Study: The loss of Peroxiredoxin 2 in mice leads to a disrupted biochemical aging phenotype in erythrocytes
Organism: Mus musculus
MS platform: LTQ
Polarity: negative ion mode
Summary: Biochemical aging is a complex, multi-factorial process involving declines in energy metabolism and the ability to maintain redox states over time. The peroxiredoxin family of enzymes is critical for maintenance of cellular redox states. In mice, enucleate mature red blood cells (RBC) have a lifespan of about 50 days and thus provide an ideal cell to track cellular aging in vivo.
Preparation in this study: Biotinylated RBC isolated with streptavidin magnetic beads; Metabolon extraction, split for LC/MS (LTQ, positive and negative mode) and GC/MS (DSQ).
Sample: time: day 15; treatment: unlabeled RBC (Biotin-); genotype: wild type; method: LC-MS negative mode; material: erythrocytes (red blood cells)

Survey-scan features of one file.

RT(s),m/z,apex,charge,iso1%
345,491.0,4.0e3,-,-
345,494.5,3.5e3,-,-
345,674.5,3.3e3,-,-
346,868.1,1.1e4,-,-
346,884.1,1.0e4,-,-
346,436.4,9.5e3,-,-
346,662.8,9.4e3,-,-
346,830.2,9.0e3,-,-
346,415.1,8.0e3,-,-
346,294.3,7.0e3,-,-
346,237.2,6.6e3,-,-
346,302.6,6.4e3,-,-
346,265.2,6.3e3,-,-
346,429.6,5.9e3,-,-
346,387.5,5.1e3,-,-
346,751.6,4.7e3,-,-
346,716.3,9.0e3,-,-
346,508.4,8.6e3,-,-
346,328.4,8.1e3,-,-
346,372.0,7.2e3,-,-
346,380.5,5.3e3,-,-
346,421.3,5.2e3,-,-
346,385.2,5.1e3,-,-
347,155.2,1.4e4,-,-
347,847.4,1.1e4,-,-
347,125.2,1.0e4,-,-
347,580.2,1.0e4,-,-
347,497.4,1.0e4,-,-
347,246.4,9.6e3,-,-
347,844.5,9.3e3,-,-
347,507.4,9.2e3,-,-
347,824.4,5.7e3,-,-
347,816.0,4.2e3,-,-
347,495.3,3.9e3,-,-
347,688.7,3.6e3,-,-
347,682.7,3.2e3,-,-
347,891.1,2.8e3,-,-
347,498.2,1.5e4,-,-
347,845.7,1.2e4,-,-
347,236.3,1.1e4,-,-
